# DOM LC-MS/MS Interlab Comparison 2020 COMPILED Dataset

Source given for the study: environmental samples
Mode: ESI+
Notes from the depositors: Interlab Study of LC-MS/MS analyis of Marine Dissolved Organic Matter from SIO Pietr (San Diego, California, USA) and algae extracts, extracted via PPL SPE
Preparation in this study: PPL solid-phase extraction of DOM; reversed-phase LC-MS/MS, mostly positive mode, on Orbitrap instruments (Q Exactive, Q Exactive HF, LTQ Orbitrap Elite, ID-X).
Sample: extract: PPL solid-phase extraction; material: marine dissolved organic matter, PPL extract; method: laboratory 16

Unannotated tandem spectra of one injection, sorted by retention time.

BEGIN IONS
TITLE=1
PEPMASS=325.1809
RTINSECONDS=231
124.0776 168
136.0777 999
153.1045 577
155.0725 188
179.0726 135
218.1207 246
250.1475 168
278.1427 494
279.1376 129
293.1180 126
307.1328 276
307.1706 166
308.1176 117
325.1826 770
END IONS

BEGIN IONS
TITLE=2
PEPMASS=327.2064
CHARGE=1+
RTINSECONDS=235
86.0976 23
87.0453 32
89.0610 999
107.0717 25
124.0778 22
133.0878 403
175.0779 23
177.1146 75
203.0728 22
281.1130 28
295.1336 22
309.1119 37
309.1499 46
327.2035 184
END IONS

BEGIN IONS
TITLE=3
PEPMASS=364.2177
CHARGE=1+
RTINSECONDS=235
70.0663 19
72.0819 9
86.0974 9
107.0874 8
124.1140 52
314.1797 27
318.1451 12
319.1342 8
332.1303 11
332.1906 121
346.1425 27
346.2122 12
347.1266 12
364.2188 999
END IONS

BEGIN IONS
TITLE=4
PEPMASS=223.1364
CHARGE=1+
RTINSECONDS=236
59.0503 339
89.0610 171
103.0768 89
135.0826 55
135.1188 62
145.1033 73
159.1192 59
163.0778 52
163.1140 772
177.1293 179
187.1143 74
205.1256 280
205.1398 57
223.1367 999
END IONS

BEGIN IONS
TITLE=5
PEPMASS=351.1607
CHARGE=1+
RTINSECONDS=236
86.0977 56
259.1032 44
273.1263 43
287.0985 53
287.1355 44
291.1373 48
301.1227 68
305.1109 61
305.1514 55
315.1345 44
319.1336 122
333.1100 112
333.1485 265
351.1606 999
END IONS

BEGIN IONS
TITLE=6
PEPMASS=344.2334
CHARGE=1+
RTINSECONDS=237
70.0663 215
72.0819 111
84.0457 97
86.0977 212
89.0610 999
114.0933 74
116.0723 81
133.0879 668
144.0679 72
177.1149 175
231.1376 120
308.1169 100
326.1263 91
327.2056 328
END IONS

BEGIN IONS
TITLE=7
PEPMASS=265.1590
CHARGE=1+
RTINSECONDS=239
72.0819 681
86.0976 58
147.0825 35
163.0776 34
176.1094 47
205.1044 38
219.1171 56
220.0998 67
233.0965 51
233.1317 35
247.1121 215
247.1481 283
248.1313 43
265.1594 999
END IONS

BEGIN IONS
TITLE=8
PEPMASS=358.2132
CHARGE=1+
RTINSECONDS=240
70.0663 262
72.0819 139
86.0977 255
87.0454 346
89.0610 749
103.0405 999
114.0931 340
133.0880 482
147.0673 135
228.1627 287
245.1895 224
340.0927 139
341.1877 167
358.2093 369
END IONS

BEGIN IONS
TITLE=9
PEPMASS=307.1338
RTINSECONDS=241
88.0770 676
104.0278 46
159.0828 54
173.0985 60
201.0932 48
215.1081 64
243.1025 50
247.1099 62
257.0963 100
261.1251 96
275.1064 96
289.1216 325
289.1583 100
307.1328 999
END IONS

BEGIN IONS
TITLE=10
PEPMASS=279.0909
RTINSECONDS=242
69.0347 36
111.0457 123
147.0938 999
163.0774 34
191.0725 60
219.0680 149
221.0478 68
233.1352 42
234.1157 35
247.1116 69
261.0772 55
261.1273 136
262.1116 36
279.0916 226
END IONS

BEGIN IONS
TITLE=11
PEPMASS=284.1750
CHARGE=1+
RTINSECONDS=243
59.0503 194
87.0453 35
89.0609 216
117.0563 999
133.0878 187
161.0831 57
206.0831 25
210.1517 36
220.1111 27
238.1095 27
266.1061 62
266.1516 43
266.2349 26
267.1478 185
END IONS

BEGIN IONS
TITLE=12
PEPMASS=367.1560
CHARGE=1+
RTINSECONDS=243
164.0727 119
275.0973 118
289.1190 103
303.0938 124
303.1312 140
307.1328 106
317.1168 151
321.1057 115
321.1452 125
331.1293 142
335.1280 261
349.1008 159
349.1430 446
367.1545 999
END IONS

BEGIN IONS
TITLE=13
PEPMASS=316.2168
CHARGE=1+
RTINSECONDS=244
58.0657 10
62.0612 58
81.0711 62
84.0820 34
86.0976 14
95.0870 10
102.0928 999
115.0406 44
123.1186 230
128.1088 40
133.0514 15
184.1723 17
316.2198 353
END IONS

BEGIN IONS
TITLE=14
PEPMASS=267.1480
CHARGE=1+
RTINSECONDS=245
59.0503 360
87.0453 46
89.0610 269
117.0564 999
133.0879 119
138.0934 29
175.0777 35
221.0810 30
221.1363 29
222.1155 31
235.1132 38
249.1292 80
249.1641 34
250.1109 47
END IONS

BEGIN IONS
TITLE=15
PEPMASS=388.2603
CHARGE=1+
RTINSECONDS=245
87.0454 36
89.0610 999
107.0718 16
131.0724 14
133.0879 526
177.1148 168
221.1415 23
283.1792 15
327.2063 20
371.2330 184
END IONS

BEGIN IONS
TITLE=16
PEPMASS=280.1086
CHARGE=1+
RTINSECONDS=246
86.0976 19
113.0250 116
136.0638 358
145.0516 26
188.0594 853
202.0891 14
206.0699 143
216.0546 19
220.0858 469
234.1148 23
248.0811 112
262.1106 58
262.1473 16
280.1074 999
END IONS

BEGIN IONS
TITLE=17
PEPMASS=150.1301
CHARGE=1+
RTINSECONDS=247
91.0555 999
119.0873 422
150.1299 120
END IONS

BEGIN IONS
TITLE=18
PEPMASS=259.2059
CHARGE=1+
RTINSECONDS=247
69.0710 170
79.0554 44
86.0976 32
96.0822 69
97.0661 60
114.0930 931
129.0929 204
146.1197 534
185.0983 21
213.0938 30
227.1786 87
241.1946 44
242.1785 934
259.2056 999
END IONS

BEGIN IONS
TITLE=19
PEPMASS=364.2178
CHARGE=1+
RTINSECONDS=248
70.0663 40
72.0820 19
86.0977 17
124.1141 34
136.0780 17
304.1279 21
314.1798 22
318.1415 20
332.1313 25
332.1909 234
346.1385 47
346.1735 16
347.1299 18
364.2198 999
END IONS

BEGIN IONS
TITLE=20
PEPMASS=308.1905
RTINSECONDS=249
86.0977 28
120.0825 24
130.0670 18
178.1614 17
230.0838 17
248.0936 23
262.1104 44
274.0652 21
276.0880 18
290.1051 58
290.1423 41
290.1772 51
291.1365 19
308.1875 999
END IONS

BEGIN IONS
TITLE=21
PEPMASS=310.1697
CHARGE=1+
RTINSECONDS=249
88.0406 356
132.0827 28
149.0983 66
160.0778 31
165.0934 82
190.1248 29
191.1094 60
192.1047 88
208.1364 46
232.1359 31
250.1476 131
252.1268 109
278.1077 35
310.1702 999
END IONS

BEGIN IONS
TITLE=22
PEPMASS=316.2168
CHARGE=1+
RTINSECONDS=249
62.0612 61
67.0551 12
72.0818 19
81.0711 62
84.0819 33
86.0976 40
102.0928 999
115.0406 38
123.1186 215
128.1089 45
133.0520 12
184.1718 25
185.1686 14
316.2208 350
END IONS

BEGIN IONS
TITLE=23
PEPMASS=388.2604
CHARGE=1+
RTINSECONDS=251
70.0664 53
72.0819 59
83.0506 49
84.0456 58
86.0977 126
89.0610 999
99.0455 46
102.0565 51
116.0726 49
133.0879 586
177.1152 188
353.1260 63
370.1914 49
371.2325 218
END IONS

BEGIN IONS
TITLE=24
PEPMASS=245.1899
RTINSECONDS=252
69.0710 46
86.0977 999
132.1041 19
143.0875 18
157.1034 21
171.0827 20
171.1190 19
173.0981 16
185.0981 26
187.1145 203
199.0778 18
199.1122 27
217.0867 16
227.1205 17
END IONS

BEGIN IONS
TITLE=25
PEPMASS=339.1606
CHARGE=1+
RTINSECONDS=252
84.0457 124
136.0777 277
137.0618 165
179.0727 308
196.0998 284
261.1257 82
279.1373 91
289.1222 85
293.1084 86
307.1329 283
321.1095 118
321.1482 210
322.1430 334
339.1608 999
END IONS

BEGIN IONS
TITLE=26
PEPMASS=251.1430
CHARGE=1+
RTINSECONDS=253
86.0976 35
104.0722 62
120.0825 999
135.0826 24
159.0827 21
163.0777 39
177.0926 31
191.0710 36
191.1188 25
205.0866 41
219.1161 54
233.0914 33
233.1283 31
234.1117 24
END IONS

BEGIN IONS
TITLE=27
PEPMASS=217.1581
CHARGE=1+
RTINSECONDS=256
86.0976 790
111.0457 139
143.0877 70
144.0830 279
146.1197 999
149.0620 68
155.0726 169
157.1358 135
158.0392 64
171.1192 82
173.0837 145
175.0901 76
189.1067 121
199.1269 182
END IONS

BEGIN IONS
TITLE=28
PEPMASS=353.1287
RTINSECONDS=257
201.0941 321
229.0880 315
243.1045 333
261.1139 308
271.1018 260
275.1001 273
289.1131 525
293.1151 372
307.1281 539
317.1107 349
321.1123 525
321.1494 501
335.1245 999
335.1645 847
END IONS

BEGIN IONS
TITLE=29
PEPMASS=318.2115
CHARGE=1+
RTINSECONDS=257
70.0664 15
72.0819 24
84.0820 14
85.0295 12
86.0977 23
99.0453 15
102.0565 12
120.0827 16
272.0988 13
272.1348 16
300.1328 18
300.1647 13
300.2000 21
318.2108 999
END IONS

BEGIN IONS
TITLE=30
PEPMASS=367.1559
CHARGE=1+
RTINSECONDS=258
201.0939 142
257.1206 125
275.0970 132
289.1217 174
303.0917 134
303.1300 189
307.1312 173
321.1442 162
331.1248 165
335.1278 283
349.1012 167
349.1420 543
350.1261 138
367.1527 999
END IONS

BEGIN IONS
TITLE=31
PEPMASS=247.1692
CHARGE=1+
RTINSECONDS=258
56.0507 67
74.0612 670
84.0456 78
86.0977 583
146.1197 999
159.0827 57
173.0985 77
187.1137 54
187.1469 222
201.0929 73
203.1580 47
215.0863 69
229.1371 146
229.1590 46
END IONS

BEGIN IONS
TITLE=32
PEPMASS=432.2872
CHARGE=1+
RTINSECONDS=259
73.0658 14
87.0453 43
89.0610 999
107.0717 16
131.0721 21
133.0879 576
177.1148 153
221.1413 24
371.2314 17
415.2598 138
END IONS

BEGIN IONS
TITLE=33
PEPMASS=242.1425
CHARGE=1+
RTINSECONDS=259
80.0506 61
88.0406 113
95.0869 134
122.0982 999
123.0822 40
126.0570 42
150.0936 106
168.1042 70
182.1202 907
192.0683 30
196.0995 31
210.1148 44
224.0950 77
242.1416 561
END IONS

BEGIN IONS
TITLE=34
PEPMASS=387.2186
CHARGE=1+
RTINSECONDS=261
86.0966 54
129.0930 34
137.0617 21
144.0677 33
161.0943 47
213.0913 16
244.1090 36
258.1252 17
285.1486 349
312.1729 23
313.1809 32
341.1794 18
372.1946 121
387.2190 999
END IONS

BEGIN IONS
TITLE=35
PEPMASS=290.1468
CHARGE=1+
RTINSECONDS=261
71.0502 17
99.0454 999
158.1194 15
231.0719 51
272.1164 15
290.1463 292
END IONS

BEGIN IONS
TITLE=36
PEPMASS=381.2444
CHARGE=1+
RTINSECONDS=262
95.0870 63
105.0715 340
109.1028 105
118.0515 46
119.0873 190
145.1036 54
169.1036 32
201.1670 66
211.1509 43
229.1621 154
246.1889 207
349.1465 26
363.1620 37
381.2454 999
END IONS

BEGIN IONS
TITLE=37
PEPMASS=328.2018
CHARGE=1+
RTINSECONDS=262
59.0503 185
70.0662 36
72.0818 22
86.0977 30
87.0452 33
89.0610 324
103.0405 21
117.0563 999
130.0883 26
133.0879 158
161.0832 63
177.1148 59
310.1333 46
311.1747 112
END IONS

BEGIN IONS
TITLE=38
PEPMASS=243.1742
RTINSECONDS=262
70.0662 131
86.0976 316
88.0405 19
95.0868 20
96.0902 16
122.0982 76
123.1016 142
130.0881 999
151.0969 15
169.1062 12
182.1204 34
183.1236 180
213.0688 17
243.1763 91
END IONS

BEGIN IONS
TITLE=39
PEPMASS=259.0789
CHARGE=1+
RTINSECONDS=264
80.0506 39
86.0977 22
114.0390 61
142.0342 999
157.1031 15
170.0295 265
185.0987 20
199.0573 56
199.0788 18
213.0944 28
213.1298 16
227.0518 35
241.0686 17
259.0789 60
END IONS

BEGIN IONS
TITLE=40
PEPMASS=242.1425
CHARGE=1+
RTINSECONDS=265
80.0506 58
88.0406 110
95.0869 130
100.0772 94
122.0982 999
123.0823 47
126.0569 42
150.0934 93
164.0728 53
168.1042 71
182.1202 942
210.1148 44
224.0952 150
242.1420 572
END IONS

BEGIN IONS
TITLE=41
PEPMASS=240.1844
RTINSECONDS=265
59.0503 833
89.0609 36
103.0769 999
133.0879 19
147.1038 170
162.0934 16
180.0670 17
180.1036 24
194.1194 16
208.0634 29
222.0797 29
222.1143 31
222.1520 14
223.1573 86
END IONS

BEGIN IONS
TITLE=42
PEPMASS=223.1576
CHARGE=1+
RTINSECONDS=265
59.0503 999
103.0768 599
107.0871 42
121.0668 36
123.0823 48
135.0824 61
149.0623 38
149.0983 50
159.0827 30
163.0774 60
177.0570 31
177.0929 74
205.0642 266
205.1032 84
END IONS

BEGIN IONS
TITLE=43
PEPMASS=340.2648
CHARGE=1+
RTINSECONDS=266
69.0710 37
96.0821 214
97.0660 11
113.1090 99
114.0931 280
115.0770 13
208.1842 11
209.1679 508
210.1519 12
226.1946 64
227.1787 243
228.1631 21
322.2535 999
340.2643 987
END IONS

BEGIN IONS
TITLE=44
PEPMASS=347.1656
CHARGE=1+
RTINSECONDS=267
86.0977 17
213.0929 17
227.1104 18
241.1016 146
242.1079 50
255.1135 31
273.1177 18
283.1101 49
287.1425 48
301.1125 35
315.1384 999
329.1133 35
329.1531 37
347.1652 516
END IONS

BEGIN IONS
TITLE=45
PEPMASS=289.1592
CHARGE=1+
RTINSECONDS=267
84.0455 45
86.0977 257
116.0723 93
144.0676 133
158.0834 28
176.0943 398
187.1140 23
201.0935 34
215.1087 41
229.1389 95
243.1026 42
257.1322 999
271.1124 139
289.1588 469
END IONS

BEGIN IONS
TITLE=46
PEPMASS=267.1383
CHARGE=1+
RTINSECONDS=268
60.0455 273
120.0825 814
121.0665 58
147.0825 58
161.0983 65
163.0776 79
180.1045 999
207.1169 267
221.0813 56
222.1156 69
235.1120 86
249.1324 179
250.1110 56
267.1383 386
END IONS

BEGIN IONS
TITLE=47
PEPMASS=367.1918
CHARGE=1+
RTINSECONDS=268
215.1098 24
233.1322 148
257.1200 24
289.1159 24
303.1297 29
307.1316 23
317.1162 24
321.1046 26
321.1453 41
331.1265 29
335.1289 54
349.1030 23
349.1419 79
367.1929 999
END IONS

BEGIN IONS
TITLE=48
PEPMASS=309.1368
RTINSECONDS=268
84.0457 108
120.0826 291
144.0679 55
150.0797 999
166.0888 194
203.1086 63
217.0870 52
218.1205 65
246.1161 118
263.0930 53
263.1392 51
277.1223 104
291.1365 123
292.1224 124
END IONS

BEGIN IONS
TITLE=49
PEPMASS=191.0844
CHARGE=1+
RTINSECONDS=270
91.0554 15
117.0716 19
119.0873 17
131.0874 24
135.0824 18
145.0668 19
145.1033 43
147.0574 583
149.0982 16
163.0777 26
163.1139 15
173.0739 112
173.1101 133
191.0845 999
END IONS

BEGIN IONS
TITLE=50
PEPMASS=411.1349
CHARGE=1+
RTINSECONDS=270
70.0662 435
86.0977 446
243.1052 388
269.1186 793
301.1127 490
329.1079 441
333.1044 573
347.1169 626
365.1311 616
375.1096 632
379.1587 569
393.1197 775
393.1758 907
411.1363 999
END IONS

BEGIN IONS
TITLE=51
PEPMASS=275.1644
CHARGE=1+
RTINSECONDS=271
84.0456 245
86.0976 999
130.0518 101
146.1196 686
184.1360 40
198.1154 47
212.1311 67
214.1258 78
215.1086 45
229.1242 45
257.1298 50
258.1153 56
258.1375 103
275.1685 49
END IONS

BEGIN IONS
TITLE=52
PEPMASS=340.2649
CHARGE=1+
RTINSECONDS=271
69.0710 48
96.0821 210
113.1089 89
114.0930 280
209.1679 512
226.1945 79
227.1786 241
252.0936 39
262.1106 39
294.1391 37
308.1180 51
322.1334 112
322.2534 999
340.2635 929
END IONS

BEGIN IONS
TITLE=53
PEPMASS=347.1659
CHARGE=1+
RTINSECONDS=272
213.0931 62
241.1000 156
241.1262 55
255.1073 56
273.1252 81
283.1052 61
287.1425 98
289.1299 227
301.1138 89
301.1508 60
315.1382 999
329.1128 104
329.1514 125
347.1664 814
END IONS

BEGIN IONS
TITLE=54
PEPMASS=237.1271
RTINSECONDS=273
59.0503 561
103.0769 152
120.0826 999
121.0667 56
124.0775 52
163.0777 80
164.1093 53
177.1054 268
180.1045 551
191.1087 64
192.1045 47
205.1010 46
219.1608 213
237.1294 205
END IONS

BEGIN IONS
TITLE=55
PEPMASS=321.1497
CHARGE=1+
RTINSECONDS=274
173.0986 66
182.0841 51
187.0778 55
187.1143 52
201.0931 60
215.1077 55
257.1217 52
261.1253 82
275.0974 52
275.1347 78
289.1219 132
303.0972 61
303.1360 150
321.1486 999
END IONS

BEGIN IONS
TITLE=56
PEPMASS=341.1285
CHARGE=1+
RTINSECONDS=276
83.0505 524
173.0988 564
175.0778 492
177.0940 504
189.0936 629
203.1098 570
217.0887 646
231.1040 509
277.1125 722
295.1258 630
309.1108 584
309.1490 676
323.1220 924
341.1277 999
END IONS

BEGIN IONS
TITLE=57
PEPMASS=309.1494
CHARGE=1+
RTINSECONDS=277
102.0565 264
120.0826 999
124.0777 107
162.0786 435
189.0933 167
203.0725 117
203.1083 117
245.1188 130
249.1262 146
263.0935 124
277.1218 288
291.1357 271
292.1227 132
309.1476 956
END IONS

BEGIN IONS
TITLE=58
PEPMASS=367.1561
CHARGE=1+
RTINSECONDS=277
70.0663 289
187.1137 143
201.0938 155
215.1099 153
289.1191 208
303.1293 182
307.1310 170
317.1169 184
321.1417 189
331.1265 173
335.1281 410
349.1407 526
349.1818 180
367.1528 999
END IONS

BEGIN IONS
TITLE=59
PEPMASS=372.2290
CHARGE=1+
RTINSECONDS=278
59.0503 206
70.0662 28
86.0977 26
87.0454 28
89.0610 336
103.0406 24
117.0563 999
131.0723 14
133.0879 230
161.0833 82
177.1150 61
322.0975 17
337.1332 19
355.2015 107
END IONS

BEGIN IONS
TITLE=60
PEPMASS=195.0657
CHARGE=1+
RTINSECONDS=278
79.0554 142
93.0712 244
107.0871 347
121.0666 241
121.1030 242
135.0463 169
135.0824 562
135.1186 134
149.0621 180
149.0983 854
153.0933 171
167.0728 145
177.0924 238
195.0664 999
END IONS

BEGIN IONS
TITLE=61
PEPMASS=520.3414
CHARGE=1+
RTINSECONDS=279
70.0662 11
73.0660 16
86.0978 11
87.0453 85
89.0610 999
107.0718 27
117.0929 11
131.0722 24
133.0879 536
175.0992 19
177.1149 158
221.1414 28
283.1782 10
503.3135 66
END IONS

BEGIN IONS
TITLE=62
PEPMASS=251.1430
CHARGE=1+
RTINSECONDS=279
120.0825 943
121.0665 54
121.0778 53
135.0825 45
159.0829 46
163.0776 116
177.0931 61
180.1045 999
191.0716 59
191.1224 98
205.0870 80
205.1231 42
219.1164 92
251.1428 333
END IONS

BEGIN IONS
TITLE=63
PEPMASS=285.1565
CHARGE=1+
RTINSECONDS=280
61.0118 132
91.0555 44
93.0713 43
97.0663 42
107.0871 29
111.0821 27
113.0614 34
119.0873 145
149.0985 33
159.1191 36
179.0731 29
195.1410 36
225.1339 132
285.1560 999
END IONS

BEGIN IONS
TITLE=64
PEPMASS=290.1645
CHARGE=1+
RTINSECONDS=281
101.0612 269
109.0664 174
111.0457 148
121.1030 88
123.0823 62
123.1186 55
127.0772 304
139.1138 165
157.1246 52
167.1091 171
169.0884 999
185.1200 134
227.1309 295
273.1371 90
END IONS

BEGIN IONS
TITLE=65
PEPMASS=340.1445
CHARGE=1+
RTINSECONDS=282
83.0503 406
84.0820 633
86.0975 270
182.1315 280
208.1495 254
232.1133 266
251.1075 279
264.1370 357
265.1223 369
282.1477 859
283.1322 343
300.1599 446
324.1127 243
324.1581 999
END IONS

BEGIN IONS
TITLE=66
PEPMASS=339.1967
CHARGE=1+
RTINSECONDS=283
124.0776 26
173.0989 22
247.0967 21
251.1428 260
261.1263 19
265.1583 64
279.1389 19
293.1543 33
307.1338 50
309.1487 61
321.1454 57
322.1330 20
324.1726 311
339.1968 999
END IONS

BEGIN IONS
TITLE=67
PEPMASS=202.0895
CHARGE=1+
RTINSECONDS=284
86.0976 18
100.1135 13
142.0674 22
142.1611 39
143.0750 38
144.0464 25
145.0542 11
146.1196 13
156.0830 60
158.0984 16
160.0780 999
170.0625 90
174.0934 43
202.0891 212
END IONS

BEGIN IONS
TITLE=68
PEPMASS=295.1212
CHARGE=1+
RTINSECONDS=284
124.0776 121
161.0984 118
165.0685 112
175.0775 129
189.0931 158
203.1091 132
207.1022 155
231.1034 132
249.1122 147
263.1090 190
263.1431 148
277.1183 150
277.1574 184
295.1215 999
END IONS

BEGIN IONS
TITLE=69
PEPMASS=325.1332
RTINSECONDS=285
124.0774 472
173.0989 557
191.1091 535
201.0941 536
208.0314 537
215.1093 512
219.1027 645
233.1184 513
261.1169 680
279.1296 545
289.1127 524
293.1174 991
307.1295 999
308.1177 457
END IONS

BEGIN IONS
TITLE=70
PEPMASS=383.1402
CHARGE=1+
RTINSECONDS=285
215.1103 313
217.0888 313
259.1003 470
273.1170 416
301.1118 372
305.1108 344
319.1230 511
333.1078 306
337.1390 397
347.1153 304
351.1210 491
365.1330 602
365.1826 306
383.1422 999
END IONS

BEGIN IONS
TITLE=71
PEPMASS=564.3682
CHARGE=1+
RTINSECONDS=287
70.0662 14
73.0661 18
87.0453 103
89.0610 999
107.0718 38
117.0927 12
131.0721 29
133.0879 568
175.0993 18
177.1148 163
221.1416 25
283.1790 14
546.2189 15
547.3404 48
END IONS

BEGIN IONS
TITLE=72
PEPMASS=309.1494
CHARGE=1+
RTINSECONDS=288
84.0456 177
86.0977 182
120.0826 999
163.0777 94
180.1045 517
189.0934 83
203.1090 84
245.1189 88
277.1228 131
277.1587 105
291.1355 168
291.1740 100
292.1221 97
309.1491 511
END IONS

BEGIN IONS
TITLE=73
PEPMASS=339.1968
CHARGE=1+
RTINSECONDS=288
157.1034 17
215.1088 18
247.0978 16
251.1429 256
265.1583 62
275.1337 20
279.1373 21
293.1552 32
307.1333 35
309.1489 64
321.1043 20
321.1462 44
324.1726 306
339.1967 999
END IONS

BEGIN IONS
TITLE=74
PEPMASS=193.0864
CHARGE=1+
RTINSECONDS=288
91.0556 59
105.0715 132
119.0874 133
123.0823 62
133.0670 126
133.1031 99
134.0859 62
147.0827 138
147.1190 83
151.0777 77
165.0934 91
175.0775 74
175.1147 57
193.0865 999
END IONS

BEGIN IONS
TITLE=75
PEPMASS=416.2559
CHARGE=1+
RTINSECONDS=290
59.0503 212
81.0712 22
86.0976 29
87.0454 39
89.0610 369
117.0564 999
123.1186 54
133.0879 224
145.0517 34
161.0834 94
177.1149 65
202.1105 198
381.1198 26
399.2281 70
END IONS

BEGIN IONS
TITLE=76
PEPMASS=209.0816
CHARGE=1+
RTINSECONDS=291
93.0713 130
95.0506 77
107.0872 96
121.0666 131
121.1029 179
135.0823 162
145.1037 77
149.0621 126
149.0984 999
163.0776 139
163.1141 117
167.1091 330
191.1092 414
209.0821 731
END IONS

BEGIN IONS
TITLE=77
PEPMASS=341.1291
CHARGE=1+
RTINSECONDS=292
88.0406 551
91.0592 510
189.0940 532
203.0730 436
217.0884 567
231.1044 594
235.0982 473
263.0919 562
277.1115 698
295.1211 512
305.1075 423
309.1120 563
323.1145 727
341.1279 999
END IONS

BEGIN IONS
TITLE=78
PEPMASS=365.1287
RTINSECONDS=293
185.0991 165
213.0941 188
227.1101 173
231.1040 184
259.0985 177
273.1170 243
301.1134 257
305.1129 185
319.1243 283
333.1107 229
333.1487 396
347.1220 423
347.1624 449
365.1312 999
END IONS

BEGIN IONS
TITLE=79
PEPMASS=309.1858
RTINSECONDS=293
86.0977 999
120.0826 392
133.1031 114
136.0778 297
137.0617 123
179.0727 303
180.1045 270
192.1048 111
196.0998 607
245.1202 107
250.1117 99
277.1227 151
291.1343 146
309.1866 515
END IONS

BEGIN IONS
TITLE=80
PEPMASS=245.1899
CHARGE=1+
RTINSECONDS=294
55.0554 53
72.0819 999
86.0976 320
132.1036 12
143.0879 12
146.1197 550
157.1035 13
171.0828 10
171.1194 15
185.0987 16
185.1674 31
199.1147 16
217.0884 13
245.1905 52
END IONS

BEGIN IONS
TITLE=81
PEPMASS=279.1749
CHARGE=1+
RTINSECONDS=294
72.0819 999
86.0976 232
120.0825 453
159.0829 35
173.0985 50
187.1143 32
190.1254 36
201.0934 35
215.1087 32
219.1048 47
233.1172 57
247.1098 33
261.1209 40
279.1729 262
END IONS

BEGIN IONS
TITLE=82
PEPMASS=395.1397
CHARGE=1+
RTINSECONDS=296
215.1101 255
243.1043 323
271.1011 288
289.1127 286
303.1290 312
317.1099 258
331.1240 399
335.1234 256
349.1362 352
363.1186 411
363.1646 292
377.1281 560
377.1797 340
395.1429 999
END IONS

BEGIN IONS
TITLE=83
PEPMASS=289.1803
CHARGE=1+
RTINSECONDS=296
84.0456 290
86.0976 999
116.0723 46
144.0677 138
146.1197 736
157.1033 32
173.0987 29
201.0936 37
212.1312 87
215.1092 43
243.1033 44
243.1397 30
272.1534 114
289.1800 33
END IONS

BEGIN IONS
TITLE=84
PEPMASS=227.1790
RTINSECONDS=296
69.0710 48
79.0554 28
95.0505 25
96.0821 161
97.0662 20
113.1090 72
114.0930 999
115.0964 39
123.0822 21
135.0822 20
167.0727 54
181.0882 30
209.1678 134
227.1782 97
END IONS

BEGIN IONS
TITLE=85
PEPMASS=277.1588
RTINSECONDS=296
70.0662 365
86.0977 108
120.0825 505
130.0882 999
164.0762 99
166.0885 58
189.0934 62
190.1254 60
203.1088 60
204.1411 57
217.0894 62
231.1056 78
232.1365 224
277.1581 575
END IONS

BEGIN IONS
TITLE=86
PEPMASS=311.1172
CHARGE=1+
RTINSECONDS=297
159.0827 537
163.0778 510
173.0985 481
177.0934 645
191.1089 538
205.0883 788
219.1033 641
233.0829 692
247.0989 653
265.1078 606
293.0634 533
293.1087 616
293.1504 471
311.1174 999
END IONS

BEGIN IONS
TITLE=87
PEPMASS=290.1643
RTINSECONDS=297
84.0456 105
86.0977 252
87.1009 140
99.0455 999
101.0612 120
109.0664 85
127.0772 147
139.1138 85
146.1196 147
147.1232 160
167.1091 91
169.0884 469
185.1200 65
227.1312 142
END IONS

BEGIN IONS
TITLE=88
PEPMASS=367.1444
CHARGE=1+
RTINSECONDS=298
173.0985 362
201.0941 410
215.1099 474
229.0891 361
243.1040 427
271.1013 358
275.1332 365
285.1163 384
289.1137 356
303.1282 501
321.1421 468
331.1246 407
335.1275 747
349.1392 999
END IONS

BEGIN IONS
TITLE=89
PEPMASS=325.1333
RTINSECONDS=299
59.0503 943
145.1030 481
159.0829 511
173.0990 505
191.1100 499
201.0938 690
219.1036 738
233.1187 614
247.0972 607
261.1162 975
279.1298 516
289.1119 533
293.1165 777
307.1244 999
END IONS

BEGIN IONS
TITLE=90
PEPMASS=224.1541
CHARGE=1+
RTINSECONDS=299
57.0710 17
85.0521 11
86.0361 77
126.0681 102
168.0904 999
224.1535 447
END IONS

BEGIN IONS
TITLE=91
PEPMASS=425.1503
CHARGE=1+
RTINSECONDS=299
227.1100 472
241.0902 454
269.1214 407
301.1125 494
315.1284 391
329.1082 380
347.1220 513
361.1348 654
365.1295 396
375.1119 400
379.1472 419
389.1271 488
393.1265 583
407.1397 999
END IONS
